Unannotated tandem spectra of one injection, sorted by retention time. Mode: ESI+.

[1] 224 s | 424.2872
110.071 100
112.089 16
166.077 17
190.123 17
205.096 16
227.146 16
295.104 16
331.214 23
344.154 16
361.201 19
371.234 16
372.130 19
378.279 22
391.247 16

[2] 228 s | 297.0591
102.047 8
109.101 11
111.081 12
125.061 8
158.975 15
183.143 9
191.105 10
192.067 8
209.117 21
210.121 13
255.013 16
257.248 79
275.259 21
297.056 100

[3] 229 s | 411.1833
127.970 6
129.054 6
166.097 6
177.090 6
185.117 6
186.112 6
215.021 6
217.083 100
218.086 12
219.090 11
222.234 6
379.201 6
403.173 7
409.193 9

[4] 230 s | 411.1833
109.105 6
185.119 8
202.107 8
217.084 100
218.090 14
223.130 6
287.043 7
305.061 9
311.125 6
339.105 6
341.217 6
375.212 5
393.243 6
409.172 8

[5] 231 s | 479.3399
97.073 10
133.062 9
156.081 10
165.158 9
190.139 11
196.104 9
219.007 10
249.146 15
251.161 100
252.168 27
334.224 9
374.151 9
427.128 9
469.800 9

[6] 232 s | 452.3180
93.042 5
110.072 8
111.073 5
122.101 5
156.076 8
220.070 6
221.210 5
251.157 5
291.185 7
333.158 5
407.304 9
434.200 6
449.250 9
452.312 100

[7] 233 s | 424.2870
110.066 72
127.074 62
133.064 66
190.098 88
201.159 72
303.189 78
317.682 100
325.102 66
351.255 62
356.103 66
364.101 62
368.190 88
376.249 75
384.231 66

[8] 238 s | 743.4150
147.072 8
163.064 8
165.072 11
255.232 10
292.174 9
383.280 35
384.282 9
401.289 100
402.293 31
403.292 9
419.301 19
581.359 11
714.419 10
743.414 10

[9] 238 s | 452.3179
93.053 6
95.060 6
110.070 39
156.076 6
182.103 7
207.153 7
251.169 6
279.157 7
373.117 6
393.223 6
411.225 6
449.245 6
450.296 8
452.312 100

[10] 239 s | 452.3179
95.063 6
110.071 23
114.053 5
119.086 6
123.118 5
176.082 5
223.130 5
261.107 22
334.111 6
370.204 5
383.211 5
419.988 6
450.253 14
452.311 100

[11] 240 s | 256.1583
91.053 6
105.034 40
111.081 7
129.074 6
131.108 10
139.108 5
163.075 100
164.078 21
219.210 8
234.108 6
236.120 5
237.227 10
239.122 8
245.069 5

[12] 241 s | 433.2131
113.060 11
155.068 9
213.109 17
217.110 9
227.123 16
231.121 15
235.033 8
245.138 16
377.206 8
384.208 8
389.178 9
401.216 18
413.211 13
433.208 100

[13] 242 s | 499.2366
110.072 5
156.079 10
157.086 2
233.127 3
261.110 100
262.113 20
263.116 4
264.111 2
303.198 2
463.266 2
479.288 2
497.222 4
497.259 2
499.234 3

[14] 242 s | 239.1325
105.034 30
106.039 3
117.090 15
123.044 4
125.096 2
155.104 2
163.076 100
164.078 13
165.081 3
167.142 2
196.087 2
205.197 2
223.130 3
237.221 2

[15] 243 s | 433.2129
111.046 14
123.079 10
143.089 12
183.972 8
217.107 11
225.109 13
227.127 32
228.132 8
245.141 16
288.163 8
293.208 14
389.181 15
401.219 18
433.207 100

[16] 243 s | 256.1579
105.032 32
106.036 4
107.088 5
117.091 10
124.044 4
131.101 5
136.064 6
136.125 4
163.075 100
164.079 19
215.025 7
215.205 5
238.048 4
239.128 5

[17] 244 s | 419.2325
111.076 15
213.114 51
214.116 15
227.128 74
231.123 34
232.123 16
245.137 63
261.113 15
383.208 31
387.241 32
401.217 100
402.223 22
417.184 14
419.236 33

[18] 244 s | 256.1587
105.033 25
106.039 9
109.066 7
117.091 15
119.086 7
163.074 100
181.162 7
219.209 10
220.219 10
226.095 8
237.150 7
237.221 10
239.125 10
239.160 7

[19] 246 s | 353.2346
165.813 6
189.164 6
223.124 6
289.111 9
289.159 7
291.134 7
307.715 6
322.134 6
327.163 7
335.182 7
351.173 10
351.211 10
351.309 7
353.230 100

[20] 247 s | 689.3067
119.084 3
148.079 3
149.063 6
166.059 3
331.178 3
413.272 3
493.601 4
497.801 3
539.087 3
601.576 3
617.202 3
676.375 3
687.383 3
689.298 100

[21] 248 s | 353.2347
121.018 5
125.060 5
169.083 6
195.106 5
196.137 5
201.128 5
208.098 7
261.141 5
288.174 6
289.128 6
321.306 6
333.170 6
351.216 15
353.231 100

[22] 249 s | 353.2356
123.984 24
157.098 27
209.114 24
217.078 26
233.126 24
243.180 28
261.109 31
269.127 24
293.168 28
308.253 25
311.192 25
333.199 39
351.175 41
351.206 100

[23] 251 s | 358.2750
105.073 9
153.092 16
163.077 40
168.071 11
185.095 16
246.081 11
249.065 10
283.167 10
294.252 52
295.261 18
338.216 10
340.259 100
341.258 18
356.272 18

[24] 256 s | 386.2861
105.046 7
121.082 7
121.101 7
122.097 7
136.088 7
147.088 8
165.130 7
182.093 15
212.124 7
311.184 7
318.217 7
334.086 7
384.248 13
386.281 100

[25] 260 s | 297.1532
107.050 100
108.053 15
123.045 5
123.118 5
133.066 22
134.103 5
197.085 8
239.236 10
240.239 7
251.102 6
251.197 9
257.246 28
274.096 6
275.260 7

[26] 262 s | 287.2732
109.103 2
113.067 2
113.084 2
208.012 2
217.189 2
226.216 100
227.220 16
228.219 3
240.235 4
245.068 2
247.245 2
269.259 4
270.242 23
271.249 7

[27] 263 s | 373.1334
125.020 9
153.018 19
165.064 15
175.041 9
200.010 9
271.057 10
282.057 9
296.065 15
311.080 10
315.090 12
325.070 10
327.046 13
355.139 9
373.129 100

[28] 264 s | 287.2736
125.100 5
135.081 5
139.051 5
161.136 7
165.079 5
182.049 6
189.096 5
226.217 100
227.221 23
228.218 8
233.160 5
270.243 23
285.280 12
287.269 80

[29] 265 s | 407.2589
92.055 6
93.045 6
101.058 6
110.072 7
121.099 6
138.073 6
139.050 12
156.080 6
229.144 11
235.134 6
249.109 10
387.237 9
390.273 7
407.256 100

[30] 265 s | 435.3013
109.102 7
123.115 6
135.117 12
153.130 8
157.123 6
185.152 7
213.188 6
219.210 13
237.221 47
238.224 9
255.231 100
256.235 25
388.299 6
433.253 7

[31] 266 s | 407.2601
95.084 34
105.075 42
121.040 100
122.057 34
124.122 44
125.098 37
137.061 64
139.049 39
151.995 39
217.136 56
243.127 41
297.081 37
371.226 36
392.250 37

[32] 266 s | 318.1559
98.976 61
102.054 26
105.071 32
117.017 31
155.029 26
200.045 46
201.007 24
219.018 37
238.048 26
266.254 41
279.034 29
291.053 28
302.270 100
303.274 45

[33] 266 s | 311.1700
109.064 63
117.070 56
153.164 54
180.147 71
185.158 63
192.058 56
229.224 56
247.167 100
277.177 73
278.244 80
287.092 59
289.925 59
295.223 56
309.194 56

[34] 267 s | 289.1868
105.067 21
119.083 10
121.101 13
135.083 10
161.094 11
188.066 9
189.164 45
207.174 11
226.217 26
253.169 21
271.173 100
272.174 13
273.162 10
287.272 15

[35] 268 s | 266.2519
95.091 64
120.075 52
123.116 57
147.074 55
163.047 57
168.079 52
187.078 52
205.199 55
210.113 57
236.237 100
244.120 57
248.237 64
249.152 55
264.229 89

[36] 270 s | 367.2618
112.080 6
147.118 6
168.105 6
171.085 6
173.129 6
195.098 6
210.030 6
267.158 9
300.135 7
347.285 6
348.254 29
349.256 10
365.137 45
367.257 100

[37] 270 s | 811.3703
99.009 19
109.027 11
127.039 20
145.048 13
233.029 100
243.049 40
255.230 17
359.061 76
360.064 16
377.072 68
503.102 41
521.114 23
522.114 11
539.125 45

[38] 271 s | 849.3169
201.007 21
261.029 100
279.038 78
293.176 65
297.050 28
311.191 57
329.199 57
353.199 25
395.099 23
473.244 55
515.260 48
635.296 55
637.310 24
689.332 43

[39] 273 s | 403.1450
128.060 62
165.051 95
251.074 100
284.066 88
302.072 71
308.038 62
312.057 86
315.049 81
343.040 69
357.061 95
365.235 69
370.102 67
373.101 74
401.216 83

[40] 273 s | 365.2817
105.069 4
124.115 4
126.049 12
175.110 4
240.234 5
262.213 15
263.218 5
281.127 4
307.271 21
345.280 4
347.248 4
349.275 4
363.767 4
365.277 100

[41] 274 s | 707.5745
126.055 7
240.233 26
241.235 9
262.215 7
307.273 19
362.267 5
365.278 82
366.281 18
367.275 9
533.418 5
533.911 4
704.562 4
705.061 4
707.566 100

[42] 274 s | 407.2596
96.069 58
121.040 100
139.051 74
149.063 58
149.082 53
191.108 61
206.124 53
209.117 58
240.228 53
258.107 58
263.075 58
365.164 58
366.156 55
404.137 84

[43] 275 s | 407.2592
93.044 84
109.062 51
139.049 100
146.070 58
181.082 53
199.022 53
215.140 56
289.215 56
305.180 53
340.670 74
343.299 53
344.174 53
364.131 56
373.205 67

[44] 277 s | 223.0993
105.069 4
109.105 5
121.028 13
123.078 5
139.070 4
149.023 100
150.027 21
161.126 4
165.051 4
165.130 5
177.053 29
178.057 6
190.131 5
199.078 4

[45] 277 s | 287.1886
97.068 14
106.087 30
108.088 14
113.059 15
182.090 13
226.255 13
237.220 17
240.232 40
242.246 18
245.074 14
251.204 16
254.248 50
272.258 57
285.289 100

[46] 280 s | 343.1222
105.035 7
153.019 6
163.077 18
226.216 8
239.070 5
240.232 56
241.236 17
256.074 6
270.051 4
285.076 7
309.075 4
313.076 4
328.096 6
343.118 100

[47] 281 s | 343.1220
105.035 14
153.016 13
163.075 38
193.015 15
226.216 12
240.233 100
241.236 17
267.060 13
268.068 12
305.116 10
309.071 13
311.052 16
313.075 16
328.097 15

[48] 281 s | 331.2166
91.056 10
105.036 11
106.045 9
107.085 23
110.094 12
120.069 9
125.096 9
127.077 10
149.058 25
188.102 11
279.193 19
293.126 9
298.277 34
316.284 100

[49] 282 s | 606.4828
239.117 7
250.249 12
260.239 7
273.174 10
280.263 15
281.274 13
291.195 12
298.276 19
299.048 7
299.273 10
301.850 10
316.284 100
317.287 25
481.297 9

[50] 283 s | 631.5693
93.057 5
125.125 5
214.219 6
248.235 7
251.256 8
262.255 5
278.249 12
280.262 29
281.262 5
298.272 21
316.284 100
317.290 22
365.141 5
533.227 5

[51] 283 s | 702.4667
94.065 7
250.250 10
260.245 6
262.253 6
278.248 11
280.263 48
298.274 23
316.284 100
317.288 31
318.285 10
334.291 6
385.265 5
669.347 6
702.461 6

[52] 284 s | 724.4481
135.081 10
162.081 9
171.077 9
175.110 9
177.115 9
187.130 8
268.163 9
297.136 9
316.288 12
409.162 100
410.165 45
411.169 11
467.166 9
721.439 10

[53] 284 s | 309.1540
107.050 67
137.057 80
137.138 54
147.083 59
159.081 57
161.059 86
162.068 83
185.095 54
229.087 65
235.075 100
255.106 48
259.114 63
277.117 67
291.190 61

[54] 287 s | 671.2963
91.056 3
107.088 3
133.088 4
246.094 4
253.142 3
272.263 4
282.175 4
331.193 3
359.178 4
443.270 3
488.780 4
650.323 5
669.278 7
671.289 100

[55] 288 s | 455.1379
111.112 6
165.130 7
189.091 7
255.232 12
256.245 12
287.260 7
380.108 7
419.279 8
421.256 7
425.070 9
440.101 15
441.104 10
452.319 9
455.131 100

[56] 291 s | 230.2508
95.051 5
105.034 5
128.951 5
130.120 5
135.085 6
145.120 5
170.970 7
172.077 5
177.131 5
183.175 5
184.126 6
212.238 7
228.269 13
230.248 100

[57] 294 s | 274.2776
99.984 15
109.100 17
110.100 9
129.954 9
130.077 10
152.945 9
165.097 10
212.232 12
226.253 15
238.255 26
244.142 9
256.263 100
257.265 47
274.274 48

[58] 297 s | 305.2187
109.072 7
109.099 5
110.017 5
110.073 5
253.219 6
259.210 7
266.135 6
286.278 18
287.162 6
287.203 100
288.209 34
289.179 8
289.207 7
303.193 8

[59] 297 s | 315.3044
106.049 11
121.104 6
149.060 26
153.092 6
165.158 6
179.182 8
191.169 6
242.245 6
254.247 100
255.250 15
261.220 7
281.266 7
298.273 29
299.281 13

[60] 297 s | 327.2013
131.083 24
131.968 27
175.113 24
185.118 26
191.023 24
201.190 27
215.091 25
223.089 24
275.208 24
285.277 100
286.286 38
295.148 31
303.292 26
318.203 26

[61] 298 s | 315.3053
105.034 6
121.104 5
149.060 14
161.131 5
186.071 5
189.165 5
191.034 5
231.094 5
254.247 100
255.253 21
280.268 7
298.273 23
299.218 7
299.280 5

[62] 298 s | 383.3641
135.118 23
145.096 20
184.072 20
185.015 20
241.160 19
261.224 21
265.150 29
270.129 18
295.196 18
311.069 20
365.168 19
367.375 20
381.233 24
383.362 100

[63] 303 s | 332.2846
104.069 98
106.043 13
109.070 17
122.081 25
149.059 100
159.116 15
238.036 14
254.252 15
312.252 14
312.295 29
314.267 16
315.270 16
316.270 19
330.287 15

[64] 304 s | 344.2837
104.071 74
105.033 9
105.072 9
111.074 5
122.081 20
123.083 7
163.075 26
240.235 12
254.249 5
308.263 6
325.210 5
326.269 30
327.276 5
344.281 100

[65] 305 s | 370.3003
254.249 100
255.251 4
311.223 1
327.296 2
370.296 10

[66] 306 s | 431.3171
107.092 7
128.876 6
173.112 6
229.179 6
254.249 100
255.251 12
258.178 8
277.270 6
283.171 6
371.134 6
372.215 7
397.287 6
428.374 8
429.263 12

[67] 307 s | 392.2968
93.044 6
95.064 6
107.084 6
109.099 7
110.072 41
111.068 6
113.099 6
156.078 22
157.081 6
332.167 6
334.170 6
346.287 9
374.273 17
392.292 100

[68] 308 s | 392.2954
93.071 7
110.071 28
149.019 7
156.078 34
235.101 7
237.178 7
247.021 8
289.152 7
292.181 8
305.133 8
330.296 7
338.231 7
387.281 7
392.290 100

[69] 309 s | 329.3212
104.070 5
106.049 11
113.097 4
121.101 6
149.060 14
205.115 4
261.141 5
268.264 100
269.269 14
270.272 7
285.188 4
312.247 9
314.273 5
329.318 51

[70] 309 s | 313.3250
106.098 15
123.090 14
131.081 14
149.061 27
153.092 14
155.143 15
165.097 18
195.050 17
246.100 19
265.195 16
268.262 50
293.214 17
311.216 34
313.321 100

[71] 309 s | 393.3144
93.069 49
126.051 36
179.177 25
198.094 27
263.235 24
268.264 31
269.264 28
290.243 100
291.249 55
296.085 28
335.301 94
337.288 25
374.181 24
391.217 24

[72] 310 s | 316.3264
105.034 50
109.066 30
121.097 31
149.064 50
149.131 34
174.971 30
217.189 31
236.096 31
251.113 30
269.268 36
274.193 41
282.283 78
300.287 100
314.265 31

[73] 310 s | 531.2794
94.859 10
116.081 16
119.085 100
120.088 22
133.065 22
135.074 9
159.110 10
169.098 10
211.138 10
244.105 13
263.127 41
310.242 10
519.702 11
529.356 12

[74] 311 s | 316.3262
95.086 13
106.049 100
106.082 24
110.067 13
137.128 14
149.061 85
255.174 13
270.244 14
279.231 14
281.210 14
300.291 19
301.218 24
314.270 20
314.330 38

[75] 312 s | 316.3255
106.049 5
106.086 3
117.023 3
119.084 3
133.108 4
135.081 3
149.061 3
233.230 3
278.058 3
279.228 3
282.276 3
313.328 3
314.269 18
316.321 100

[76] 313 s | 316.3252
98.067 1
106.049 4
106.087 4
149.061 5
163.140 1
193.209 1
212.086 1
261.220 1
269.268 2
279.229 2
282.282 1
301.216 1
314.270 11
316.321 100

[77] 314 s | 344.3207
94.069 4
97.103 4
105.033 7
120.081 9
136.076 6
163.075 5
276.270 5
278.283 10
279.284 5
291.266 7
306.275 5
308.295 100
309.298 19
326.304 14

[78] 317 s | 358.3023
104.070 100
105.033 38
105.071 14
122.082 20
149.092 14
153.090 15
163.075 39
229.106 15
237.074 14
267.268 15
276.129 18
294.094 15
336.653 17
340.689 19

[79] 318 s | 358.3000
104.071 100
105.033 5
105.072 8
122.081 22
123.120 4
163.075 18
167.108 4
229.121 8
237.220 4
297.172 4
322.262 6
324.260 4
340.284 19
341.279 14

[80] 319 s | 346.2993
91.056 9
104.070 100
105.073 18
122.082 26
139.077 8
212.121 10
221.219 8
241.231 12
243.225 9
268.249 8
293.205 12
327.243 8
328.291 22
328.323 13

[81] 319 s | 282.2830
95.070 60
109.105 60
117.066 52
117.094 57
149.131 100
181.168 52
199.075 52
203.177 55
214.132 52
216.911 52
243.239 55
252.272 82
263.198 100
264.269 95

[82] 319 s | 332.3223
105.032 23
105.069 23
149.061 67
195.135 23
209.155 20
262.041 23
266.279 20
279.283 31
284.286 35
296.297 90
313.217 26
314.305 100
330.205 26
330.306 21

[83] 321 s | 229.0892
105.033 23
106.038 6
107.034 5
108.022 5
111.081 3
117.002 3
118.939 3
139.056 3
151.039 58
152.050 7
163.941 6
181.958 3
209.156 3
229.086 100

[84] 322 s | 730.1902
105.035 24
110.069 10
149.058 28
179.003 12
197.011 11
238.027 14
294.036 11
413.286 10
414.298 11
416.065 44
417.064 19
434.077 100
435.074 26
475.505 11

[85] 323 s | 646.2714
105.034 4
149.060 38
150.063 4
315.123 13
316.126 2
332.149 3
333.151 1
337.105 100
338.105 1

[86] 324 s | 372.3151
149.060 2
175.147 2
202.175 2
211.202 2
212.205 2
223.136 2
268.262 8
269.264 3
306.116 2
313.238 12
314.248 3
339.153 2
352.271 2
372.311 100

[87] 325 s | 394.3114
93.046 4
95.060 4
110.072 22
111.074 3
156.077 10
173.996 3
272.152 3
281.197 3
294.282 3
348.293 6
349.312 4
376.293 7
377.293 3
394.306 100

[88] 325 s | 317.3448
102.088 12
105.034 47
105.067 12
106.090 19
115.051 12
138.986 12
149.061 100
150.060 30
159.972 12
163.161 12
189.164 12
230.122 12
271.277 15
288.130 14

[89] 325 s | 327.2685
106.050 28
133.099 11
149.019 11
166.982 9
226.216 100
227.217 22
228.222 9
285.277 43
286.286 14
286.920 10
293.210 13
299.264 13
303.294 13
315.760 10

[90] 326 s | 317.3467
105.034 20
106.046 15
149.060 100
150.064 37
155.099 13
175.151 12
179.142 16
203.183 13
241.221 13
245.227 14
262.795 12
263.236 12
299.189 19
315.189 14

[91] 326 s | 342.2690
105.036 16
106.049 100
114.055 10
123.119 14
141.132 11
163.074 17
201.164 10
202.065 10
219.216 12
226.218 11
237.220 27
324.254 10
340.255 33
340.282 17

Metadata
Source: Homo sapiens
Instrument: maXis
Material: skin swab
Title: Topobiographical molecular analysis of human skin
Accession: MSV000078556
